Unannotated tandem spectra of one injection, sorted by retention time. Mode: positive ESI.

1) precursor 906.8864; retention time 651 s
Mass = 57.080; 158.963; 226.951; 227.956; 306.896; 362.921; 430.915; 438.184; 441.282; 442.281; 447.912; 494.566; 500.870; 566.904; 567.901; 634.875; 702.868; 730.289; 770.857; 865.617; 903.593; 904.571
Rel. Int. = 84; 264; 999; 103; 80; 108; 149; 89; 114; 84; 101; 101; 87; 86; 105; 220; 94; 94; 240; 84; 177; 93

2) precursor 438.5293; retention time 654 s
Mass = 117.117; 158.958; 214.242; 270.174; 277.138; 301.169; 315.142; 315.171; 322.886; 334.342; 335.281; 357.137; 371.160; 436.290; 436.456
Rel. Int. = 806; 561; 841; 736; 649; 789; 438; 631; 999; 684; 701; 806; 614; 736; 701

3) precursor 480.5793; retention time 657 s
Mass = 150.097; 159.001; 168.013; 226.998; 230.288; 239.196; 244.003; 315.242; 363.840; 388.935; 439.103; 439.372; 440.386; 441.394; 441.539; 442.399; 443.395; 444.354; 445.378; 445.853; 477.409; 480.572
Rel. Int. = 56; 64; 47; 48; 48; 58; 64; 50; 60; 50; 55; 98; 71; 999; 51; 279; 54; 54; 64; 63; 51; 48

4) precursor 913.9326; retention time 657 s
Mass = 227.004; 441.393; 480.361; 494.676; 495.679; 497.676; 503.349; 521.364; 522.379; 552.393; 565.371; 566.370; 579.389; 580.392; 606.378; 607.388; 608.389; 639.424; 640.422; 799.723; 801.742; 885.753
Rel. Int. = 183; 178; 160; 999; 508; 131; 309; 153; 142; 364; 415; 219; 515; 424; 372; 447; 153; 979; 290; 232; 135; 441

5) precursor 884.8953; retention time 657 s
Mass = 147.886; 159.006; 190.893; 200.996; 226.997; 268.999; 297.203; 341.182; 402.882; 412.800; 431.020; 431.999; 441.391; 466.695; 468.651; 475.380; 545.189; 563.368; 569.496; 703.028; 747.057; 766.376
Rel. Int. = 424; 415; 462; 679; 999; 415; 424; 424; 386; 519; 698; 405; 659; 471; 820; 424; 471; 462; 452; 443; 500; 509

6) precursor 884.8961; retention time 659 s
Mass = 158.997; 190.778; 227.009; 271.038; 305.247; 330.325; 431.017; 462.950; 473.929; 513.018; 517.587; 520.367; 524.940; 549.149; 591.384; 592.390; 609.409; 651.894; 745.026; 809.673; 840.417; 882.771
Rel. Int. = 999; 500; 899; 724; 524; 699; 649; 612; 537; 612; 537; 512; 524; 687; 774; 787; 899; 524; 562; 624; 524; 662

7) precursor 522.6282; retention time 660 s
Mass = 158.969; 184.888; 226.948; 240.905; 252.874; 270.313; 318.873; 320.861; 330.842; 372.890; 385.193; 388.854; 441.304; 454.726; 457.344; 460.543; 489.805; 489.911; 501.722; 519.317; 519.536; 520.582
Rel. Int. = 337; 687; 431; 362; 574; 874; 312; 905; 406; 306; 524; 531; 874; 312; 318; 350; 312; 325; 343; 493; 331; 999

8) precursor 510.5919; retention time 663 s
Mass = 159.001; 194.037; 249.130; 260.936; 284.351; 294.855; 301.867; 306.970; 308.956; 318.871; 352.880; 441.399; 442.219; 442.403; 443.394; 453.886; 471.200; 472.914; 476.887; 484.704; 489.923; 508.700
Rel. Int. = 87; 92; 92; 94; 81; 109; 79; 94; 77; 104; 96; 999; 79; 136; 81; 87; 85; 107; 77; 89; 77; 967

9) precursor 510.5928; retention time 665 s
Mass = 102.113; 140.987; 146.151; 182.124; 205.892; 226.997; 231.835; 238.969; 306.966; 320.938; 371.982; 372.226; 374.952; 413.335; 438.441; 441.395; 442.400; 443.401; 481.403; 492.657; 507.679; 508.694
Rel. Int. = 77; 75; 100; 73; 72; 253; 93; 93; 79; 81; 79; 79; 72; 91; 89; 999; 365; 118; 79; 110; 73; 516

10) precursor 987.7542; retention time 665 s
Mass = 159.001; 227.002; 283.823; 322.988; 412.215; 441.395; 442.399; 443.402; 449.380; 450.803; 457.363; 458.356; 567.222; 569.509; 570.513; 591.398; 592.391; 686.037; 703.024; 711.277; 780.168; 907.403
Rel. Int. = 49; 222; 62; 60; 48; 999; 443; 141; 61; 58; 120; 57; 50; 619; 280; 76; 76; 47; 62; 53; 50; 48

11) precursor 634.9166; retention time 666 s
Mass = 158.961; 203.041; 215.990; 226.949; 272.196; 294.937; 320.857; 346.130; 362.923; 363.923; 430.913; 457.242; 498.893; 499.912; 569.382; 570.372; 570.658; 571.376; 598.394; 631.428; 633.208; 633.414
Rel. Int. = 293; 84; 110; 999; 97; 128; 152; 117; 507; 204; 438; 130; 119; 150; 611; 279; 93; 106; 104; 123; 126; 163

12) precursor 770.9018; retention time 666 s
Mass = 102.867; 158.962; 159.973; 194.997; 200.945; 226.950; 227.962; 228.949; 284.157; 294.932; 362.051; 362.922; 363.926; 430.908; 441.291; 464.847; 488.798; 490.569; 498.899; 566.884; 634.873; 705.404
Rel. Int. = 73; 279; 75; 202; 73; 999; 80; 94; 94; 75; 85; 248; 75; 218; 176; 82; 78; 103; 290; 244; 133; 84

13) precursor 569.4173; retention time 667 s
Mass = 107.086; 119.088; 123.118; 143.080; 151.113; 158.965; 226.951; 228.951; 294.937; 300.152; 345.130; 362.921; 363.924; 430.911; 457.258; 458.255; 459.354; 513.255; 539.526; 551.416; 567.096; 567.570
Rel. Int. = 50; 55; 52; 48; 57; 83; 999; 74; 251; 58; 76; 734; 85; 566; 85; 65; 57; 55; 72; 72; 67; 50

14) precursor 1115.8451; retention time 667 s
Mass = 50.903; 158.964; 226.948; 227.168; 294.945; 362.917; 371.953; 457.250; 469.915; 537.000; 566.884; 569.314; 569.378; 570.379; 571.386; 587.406; 687.736; 796.945; 844.231; 911.731; 975.855; 1049.290
Rel. Int. = 49; 82; 294; 53; 54; 81; 50; 90; 50; 62; 118; 47; 999; 529; 134; 52; 47; 51; 49; 64; 53; 47

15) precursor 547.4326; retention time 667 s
Mass = 160.999; 176.078; 178.981; 193.012; 195.016; 211.013; 235.160; 248.055; 259.020; 266.785; 281.893; 281.923; 299.349; 305.136; 306.138; 307.135; 308.143; 308.890; 323.148; 324.149; 346.167; 545.362
Rel. Int. = 61; 60; 51; 589; 54; 59; 51; 58; 51; 51; 52; 59; 59; 999; 261; 88; 59; 53; 256; 92; 51; 236

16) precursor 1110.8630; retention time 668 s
Mass = 226.948; 227.949; 294.940; 360.806; 362.925; 430.908; 455.338; 457.248; 458.256; 498.890; 561.545; 566.885; 569.378; 570.382; 571.379; 586.967; 839.207; 903.331; 1008.792; 1021.278
Rel. Int. = 240; 46; 57; 42; 193; 133; 48; 65; 41; 47; 43; 72; 999; 276; 67; 43; 46; 51; 41; 47

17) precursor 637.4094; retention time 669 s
Mass = 47.991; 158.999; 216.968; 227.002; 229.003; 242.013; 295.001; 363.005; 364.003; 384.962; 423.403; 431.005; 433.016; 456.943; 457.346; 499.019; 511.687; 569.506; 569.608; 570.512; 571.500; 632.240
Rel. Int. = 84; 256; 62; 226; 82; 72; 69; 240; 64; 72; 67; 259; 77; 85; 102; 62; 69; 999; 80; 737; 187; 66

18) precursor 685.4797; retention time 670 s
Mass = 125.060; 149.168; 201.049; 227.048; 243.040; 244.959; 252.997; 316.332; 389.039; 417.049; 453.893; 465.426; 491.275; 494.808; 499.139; 522.614; 570.645; 570.721; 596.976; 621.724; 681.978; 683.841
Rel. Int. = 384; 455; 375; 999; 482; 348; 384; 330; 339; 384; 339; 517; 348; 330; 535; 366; 741; 508; 366; 705; 393; 562

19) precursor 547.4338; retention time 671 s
Mass = 137.097; 193.100; 194.103; 227.057; 276.120; 305.161; 305.277; 305.338; 306.282; 306.326; 323.296; 324.307; 435.475; 479.459; 481.043; 492.780; 544.785; 545.610; 545.680; 545.761
Rel. Int. = 44; 392; 128; 44; 56; 43; 999; 47; 208; 40; 446; 49; 102; 50; 41; 53; 85; 76; 40; 41

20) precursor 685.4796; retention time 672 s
Mass = 179.118; 184.114; 191.227; 227.055; 256.292; 281.993; 326.943; 363.094; 379.079; 431.110; 441.498; 458.474; 473.122; 499.118; 521.823; 569.645; 570.646; 621.914; 622.699; 664.976; 683.238; 683.761
Rel. Int. = 186; 182; 178; 999; 193; 161; 171; 193; 161; 289; 235; 207; 228; 171; 161; 182; 214; 164; 161; 161; 164; 257

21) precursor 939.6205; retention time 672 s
Mass = 227.052; 363.100; 364.089; 431.111; 514.463; 522.839; 523.837; 567.494; 570.489; 574.586; 603.600; 629.526; 630.530; 631.527; 635.170; 661.566; 662.648; 663.653; 664.642; 664.670; 771.203; 869.965
Rel. Int. = 441; 114; 109; 153; 252; 281; 272; 129; 128; 100; 128; 999; 282; 140; 135; 102; 274; 582; 194; 138; 104; 112

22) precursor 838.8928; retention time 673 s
Mass = 132.868; 159.036; 160.041; 191.151; 227.053; 293.262; 294.361; 295.071; 363.092; 371.333; 431.111; 432.111; 441.498; 515.479; 559.502; 567.145; 568.154; 570.664; 635.148; 703.185; 704.191; 771.192
Rel. Int. = 72; 106; 64; 62; 999; 62; 65; 149; 136; 61; 168; 60; 62; 88; 117; 141; 128; 68; 130; 81; 76; 61

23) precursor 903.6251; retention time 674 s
Mass = 227.052; 228.051; 363.090; 431.104; 441.487; 460.434; 520.485; 563.543; 565.501; 567.120; 567.149; 575.524; 576.535; 591.527; 592.526; 606.546; 623.573; 635.165; 661.603; 703.179; 771.204; 901.993
Rel. Int. = 999; 173; 207; 133; 139; 259; 200; 148; 162; 133; 139; 141; 166; 306; 143; 143; 259; 135; 141; 188; 198; 249

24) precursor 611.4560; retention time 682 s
Mass = 77.072; 159.035; 219.234; 243.035; 247.309; 341.753; 432.657; 441.504; 458.487; 459.471; 473.125; 475.059; 477.414; 512.818; 542.056; 551.683; 559.379; 569.633; 570.640; 571.652; 574.997; 609.939
Rel. Int. = 60; 60; 61; 68; 71; 71; 94; 71; 147; 68; 116; 65; 73; 66; 71; 100; 79; 999; 371; 103; 63; 123

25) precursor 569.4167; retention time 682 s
Mass = 121.155; 133.157; 145.163; 159.033; 175.222; 185.897; 186.221; 190.134; 200.247; 227.055; 305.358; 309.368; 313.299; 363.087; 364.099; 392.484; 431.106; 450.990; 457.473; 534.066; 566.682; 566.864
Rel. Int. = 149; 116; 224; 750; 125; 141; 127; 125; 119; 673; 125; 116; 116; 999; 136; 136; 285; 138; 191; 133; 122; 177

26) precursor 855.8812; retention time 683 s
Mass = 159.037; 199.065; 206.874; 227.053; 244.048; 247.895; 251.996; 265.040; 307.292; 316.302; 363.097; 379.068; 431.108; 438.702; 441.496; 442.500; 443.508; 569.140; 569.653; 583.252; 692.633; 757.988
Rel. Int. = 149; 99; 88; 299; 99; 97; 133; 86; 122; 101; 97; 137; 111; 288; 999; 200; 99; 97; 107; 88; 93; 99

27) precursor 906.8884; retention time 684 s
Mass = 207.769; 227.053; 228.052; 363.090; 364.091; 417.378; 431.107; 441.492; 460.441; 493.488; 494.790; 499.135; 520.486; 559.467; 567.537; 575.521; 635.168; 636.569; 703.180; 771.203; 903.978; 904.976
Rel. Int. = 120; 999; 253; 236; 135; 116; 302; 153; 153; 130; 128; 265; 141; 179; 114; 151; 126; 126; 236; 224; 120; 245

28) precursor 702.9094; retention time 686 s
Mass = 91.017; 159.037; 160.040; 163.080; 219.194; 226.169; 227.052; 277.258; 363.091; 367.080; 392.998; 425.109; 431.107; 499.124; 567.142; 568.159; 569.645; 569.717; 571.669; 641.865; 669.767; 670.282
Rel. Int. = 90; 289; 98; 102; 100; 90; 949; 89; 221; 102; 90; 85; 999; 164; 100; 112; 171; 96; 100; 83; 89; 79

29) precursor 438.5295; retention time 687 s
Mass = 223.956; 227.050; 238.037; 285.301; 295.322; 299.242; 314.990; 315.316; 332.847; 349.061; 371.330; 372.327; 380.384; 381.387; 390.366; 430.366
Rel. Int. = 844; 723; 603; 809; 913; 637; 672; 741; 706; 999; 948; 913; 741; 896; 689; 603

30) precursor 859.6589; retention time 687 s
Mass = 159.038; 163.070; 199.063; 215.861; 227.052; 252.983; 295.992; 315.149; 353.049; 363.087; 390.374; 431.116; 438.709; 441.496; 442.496; 567.134; 575.432; 584.114; 610.996; 704.928; 705.594; 722.207
Rel. Int. = 122; 79; 78; 78; 417; 89; 85; 74; 79; 251; 85; 81; 209; 999; 314; 124; 76; 100; 135; 89; 74; 78

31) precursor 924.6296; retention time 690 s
Mass = 159.035; 227.054; 431.108; 537.467; 538.471; 566.499; 580.511; 581.518; 613.522; 614.523; 640.571; 641.579; 642.589; 645.559; 646.571; 802.910; 833.909; 861.985; 888.962; 889.980; 921.002; 921.995
Rel. Int. = 155; 321; 166; 854; 268; 137; 131; 184; 218; 176; 147; 153; 161; 373; 165; 135; 135; 117; 117; 119; 999; 276

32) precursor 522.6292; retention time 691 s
Mass = 214.255; 227.053; 239.249; 263.241; 275.735; 291.299; 295.065; 321.009; 330.992; 333.952; 344.406; 387.069; 389.026; 429.116; 441.500; 442.520; 457.047; 469.557; 490.031; 519.580; 519.804; 520.818
Rel. Int. = 216; 299; 197; 173; 181; 177; 185; 661; 382; 173; 169; 173; 260; 169; 228; 205; 232; 216; 169; 177; 209; 999

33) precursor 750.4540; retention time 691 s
Mass = 159.030; 207.209; 225.194; 227.051; 228.066; 265.907; 321.033; 344.934; 575.753; 584.023; 617.189; 655.596; 693.143; 709.599; 709.702; 710.706; 710.861; 711.703; 712.716; 713.709; 747.183; 748.187
Rel. Int. = 67; 54; 81; 92; 62; 54; 53; 52; 55; 52; 49; 47; 54; 47; 999; 483; 62; 839; 207; 108; 81; 79

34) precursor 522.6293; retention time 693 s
Mass = 100.934; 135.097; 199.119; 227.053; 252.992; 253.983; 277.795; 291.278; 317.227; 318.040; 319.021; 321.017; 376.956; 389.025; 393.381; 401.354; 495.506; 499.107; 519.790; 520.815
Rel. Int. = 615; 627; 525; 845; 653; 448; 615; 487; 500; 461; 564; 999; 551; 538; 627; 666; 448; 448; 704; 435

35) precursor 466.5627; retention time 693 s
Mass = 209.071; 216.057; 227.056; 244.043; 254.084; 291.343; 326.295; 328.207; 363.093; 385.348; 397.197; 407.954; 408.220; 423.182; 424.354; 464.553; 464.727
Rel. Int. = 749; 749; 687; 937; 916; 770; 874; 749; 791; 729; 749; 812; 999; 749; 749; 812; 666

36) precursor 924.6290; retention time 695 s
Mass = 227.052; 363.105; 431.106; 537.467; 538.465; 554.526; 566.512; 567.516; 606.520; 609.533; 611.524; 613.522; 635.151; 640.578; 645.550; 646.562; 788.196; 889.969; 920.010; 921.012; 922.014; 922.446
Rel. Int. = 419; 210; 160; 481; 264; 148; 146; 252; 148; 456; 190; 562; 157; 270; 308; 173; 150; 190; 236; 999; 430; 314

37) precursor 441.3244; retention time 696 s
Mass = 172.061; 227.055; 315.302; 343.372; 362.771; 371.216; 380.816; 390.359; 406.673; 438.702; 438.956; 439.518; 439.704
Rel. Int. = 44; 68; 53; 42; 44; 42; 41; 42; 48; 999; 41; 48; 621

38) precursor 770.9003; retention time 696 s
Mass = 88.041; 157.058; 159.036; 160.031; 165.876; 195.086; 227.053; 228.051; 341.133; 362.991; 363.089; 364.102; 416.854; 431.110; 473.295; 499.126; 500.117; 567.150; 599.600; 635.158; 703.176; 704.930
Rel. Int. = 91; 86; 274; 80; 95; 131; 999; 160; 86; 73; 229; 73; 73; 487; 173; 314; 86; 118; 76; 111; 140; 146

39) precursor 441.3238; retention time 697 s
Mass = 227.061; 263.021; 299.280; 302.177; 307.087; 315.295; 321.922; 335.993; 351.850; 352.833; 371.329; 372.128; 374.028; 377.227; 384.282; 391.429; 394.318; 416.293; 438.492; 438.701; 438.986; 439.704
Rel. Int. = 85; 68; 68; 63; 68; 64; 79; 87; 64; 111; 71; 68; 100; 82; 71; 89; 66; 63; 64; 999; 71; 820

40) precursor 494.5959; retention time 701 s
Mass = 159.033; 179.910; 221.168; 227.054; 278.922; 295.065; 300.708; 316.948; 326.158; 363.086; 364.008; 381.975; 422.978; 426.991; 451.998; 452.206; 453.998; 465.992; 478.034; 491.972; 492.740; 492.788
Rel. Int. = 770; 307; 218; 999; 234; 224; 224; 250; 250; 583; 229; 203; 234; 213; 359; 213; 250; 208; 250; 218; 198; 343

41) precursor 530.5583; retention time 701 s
Mass = 91.016; 159.033; 202.865; 227.052; 308.327; 437.747; 489.150; 499.124; 521.513; 527.856; 528.776
Rel. Int. = 179; 182; 142; 999; 131; 128; 190; 150; 142; 128; 244

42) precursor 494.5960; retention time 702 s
Mass = 135.113; 159.035; 196.956; 207.938; 216.772; 227.053; 228.062; 295.069; 344.926; 355.312; 363.083; 363.966; 381.980; 385.910; 408.962; 427.941; 447.991; 448.963; 453.999; 485.260; 492.559; 492.771
Rel. Int. = 55; 128; 46; 46; 43; 999; 44; 87; 44; 45; 204; 46; 73; 47; 59; 46; 55; 48; 126; 43; 49; 181

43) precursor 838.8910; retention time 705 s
Mass = 159.036; 175.201; 227.052; 317.365; 329.673; 360.797; 363.091; 364.095; 371.333; 431.107; 441.092; 441.490; 499.128; 567.141; 572.142; 584.177; 587.796; 592.681; 635.166; 701.196; 703.188; 836.905
Rel. Int. = 131; 84; 999; 82; 80; 84; 114; 85; 84; 238; 100; 138; 193; 481; 85; 91; 98; 96; 185; 113; 276; 85

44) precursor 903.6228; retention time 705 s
Mass = 159.030; 227.054; 363.083; 431.113; 520.481; 521.483; 531.475; 548.533; 563.513; 567.145; 575.522; 591.522; 593.528; 606.556; 607.567; 623.555; 624.577; 635.163; 661.598; 703.182; 771.208; 902.003
Rel. Int. = 270; 999; 350; 215; 346; 255; 138; 134; 145; 174; 157; 229; 169; 153; 138; 188; 131; 165; 167; 191; 295; 214

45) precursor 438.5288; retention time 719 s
Mass = 123.851; 159.042; 173.183; 185.949; 207.108; 265.137; 271.109; 301.315; 315.292; 342.317; 354.753; 367.708; 371.333
Rel. Int. = 650; 555; 619; 587; 634; 571; 729; 587; 650; 999; 650; 603; 762

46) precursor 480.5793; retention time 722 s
Mass = 227.047; 239.249; 244.049; 264.117; 292.707; 292.734; 345.022; 371.325; 392.083; 399.012; 410.996; 441.109; 441.327; 441.497; 442.499; 443.509; 448.499; 462.701; 474.423; 477.515; 478.710; 478.764
Rel. Int. = 215; 269; 220; 191; 279; 220; 211; 206; 255; 215; 181; 225; 201; 999; 636; 196; 191; 211; 343; 196; 235; 269

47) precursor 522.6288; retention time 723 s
Mass = 135.108; 159.033; 227.049; 252.983; 321.002; 330.995; 331.995; 385.354; 386.908; 389.024; 432.985; 438.950; 442.490; 449.461; 481.500; 481.745; 489.529; 489.651; 507.741; 519.800; 520.781; 520.816
Rel. Int. = 292; 438; 999; 396; 561; 597; 292; 353; 280; 743; 335; 323; 365; 298; 298; 311; 457; 329; 305; 298; 463; 420

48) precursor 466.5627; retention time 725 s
Mass = 159.040; 184.973; 202.253; 227.057; 243.788; 259.004; 284.942; 328.052; 335.106; 352.948; 395.461; 439.438; 440.395; 441.457; 463.507; 463.982
Rel. Int. = 999; 469; 377; 367; 398; 387; 408; 357; 469; 398; 520; 459; 438; 357; 775; 438

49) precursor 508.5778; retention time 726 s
Mass = 146.185; 237.101; 250.999; 308.050; 321.022; 377.350; 400.154; 409.931; 411.989; 419.246; 431.102; 441.493; 442.507; 454.001; 464.720; 492.766; 503.948; 504.123; 505.550; 506.038; 506.445; 506.806
Rel. Int. = 251; 211; 234; 205; 245; 200; 223; 205; 245; 274; 234; 999; 394; 234; 274; 183; 205; 200; 223; 240; 205; 188

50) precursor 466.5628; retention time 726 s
Mass = 149.092; 227.056; 239.261; 353.423; 387.378; 429.161; 432.947; 449.537; 464.540; 464.720; 464.752
Rel. Int. = 363; 999; 280; 280; 310; 295; 325; 310; 280; 242; 371

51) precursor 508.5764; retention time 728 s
Mass = 107.001; 139.137; 143.863; 159.032; 227.056; 262.279; 307.048; 316.943; 325.916; 363.096; 373.138; 441.498; 443.466; 444.414; 447.277; 464.711; 474.509; 477.006; 490.726; 493.780; 505.567; 506.803
Rel. Int. = 457; 423; 364; 389; 999; 601; 347; 339; 381; 364; 339; 559; 330; 406; 398; 330; 339; 466; 330; 398; 516; 372

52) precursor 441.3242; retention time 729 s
Mass = 51.933; 136.116; 159.035; 227.050; 242.303; 276.257; 315.306; 319.991; 326.729; 329.339; 371.327; 389.025; 400.396; 425.034; 428.938; 433.398; 435.693; 438.428; 438.700; 438.969; 439.451; 439.703
Rel. Int. = 50; 53; 107; 74; 54; 53; 44; 49; 66; 44; 69; 47; 44; 57; 52; 44; 57; 48; 999; 49; 60; 643

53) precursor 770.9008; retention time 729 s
Mass = 82.948; 159.033; 175.011; 176.079; 227.052; 228.056; 263.245; 293.091; 295.072; 363.091; 410.858; 431.108; 441.502; 467.526; 499.125; 500.132; 528.508; 532.585; 567.148; 635.154; 706.502; 768.432
Rel. Int. = 66; 337; 66; 79; 999; 67; 72; 72; 70; 294; 66; 245; 69; 67; 632; 137; 70; 78; 289; 194; 76; 88

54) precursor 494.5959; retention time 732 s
Mass = 91.025; 141.841; 159.033; 176.035; 227.054; 295.071; 344.327; 344.778; 362.289; 363.090; 381.982; 399.680; 431.103; 447.151; 447.972; 452.693; 453.988; 469.544; 472.011; 475.512; 486.023; 492.765
Rel. Int. = 49; 47; 96; 45; 999; 75; 49; 63; 54; 325; 65; 54; 88; 49; 51; 51; 46; 46; 49; 57; 59; 115

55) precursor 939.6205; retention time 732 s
Mass = 159.034; 227.053; 431.110; 509.456; 514.467; 522.833; 537.472; 557.506; 567.138; 570.480; 571.482; 603.602; 604.597; 617.553; 629.522; 630.521; 631.529; 661.565; 662.644; 663.652; 664.653; 937.992
Rel. Int. = 91; 316; 123; 88; 152; 186; 104; 81; 99; 113; 98; 132; 86; 108; 999; 359; 158; 121; 255; 330; 104; 162

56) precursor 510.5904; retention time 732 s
Mass = 181.220; 254.773; 262.983; 280.176; 283.240; 315.884; 318.938; 358.008; 368.931; 441.494; 442.504; 464.730; 471.150; 474.969; 481.744; 488.040; 493.775; 505.064; 508.568; 508.706; 508.771; 508.806
Rel. Int. = 48; 54; 57; 44; 49; 45; 44; 59; 76; 102; 50; 44; 45; 60; 49; 44; 78; 45; 49; 50; 999; 522

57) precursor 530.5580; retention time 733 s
Mass = 159.034; 203.208; 219.011; 227.051; 235.268; 247.244; 363.085; 462.264; 466.214; 468.026; 485.462; 524.717; 528.769
Rel. Int. = 453; 125; 131; 999; 173; 121; 138; 128; 107; 142; 156; 135; 225

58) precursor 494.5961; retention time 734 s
Mass = 159.034; 227.053; 260.069; 295.071; 363.090; 400.051; 420.213; 429.376; 431.108; 437.271; 453.979; 472.002; 492.773; 493.017
Rel. Int. = 131; 999; 41; 132; 237; 42; 42; 49; 118; 42; 41; 79; 132; 42

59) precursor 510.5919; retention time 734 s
Mass = 141.017; 190.783; 190.954; 195.211; 227.050; 231.900; 262.906; 275.210; 331.081; 379.325; 409.125; 425.096; 441.495; 458.501; 465.291; 478.992; 492.568; 493.014; 505.595; 505.877; 508.773; 508.932
Rel. Int. = 67; 62; 79; 72; 67; 59; 75; 80; 74; 70; 61; 67; 64; 64; 72; 80; 88; 59; 59; 70; 999; 77

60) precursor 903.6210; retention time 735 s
Mass = 159.034; 227.053; 363.089; 431.109; 460.431; 492.481; 499.129; 505.451; 520.483; 531.471; 567.141; 575.514; 591.526; 593.546; 606.556; 607.558; 623.557; 635.166; 661.600; 703.186; 871.924; 901.985
Rel. Int. = 216; 999; 253; 337; 98; 107; 138; 230; 315; 115; 146; 141; 165; 130; 179; 108; 129; 115; 216; 161; 107; 161

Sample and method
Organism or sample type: Cyanobacteria
Mass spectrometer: maXis
Preparation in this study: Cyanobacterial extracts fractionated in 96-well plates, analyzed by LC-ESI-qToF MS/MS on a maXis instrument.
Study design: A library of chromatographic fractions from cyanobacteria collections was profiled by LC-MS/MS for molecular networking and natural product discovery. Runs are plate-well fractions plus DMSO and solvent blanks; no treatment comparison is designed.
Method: LC-ESI-qToF MS/MS, maXis
Title: Cyanobacteria
Accession: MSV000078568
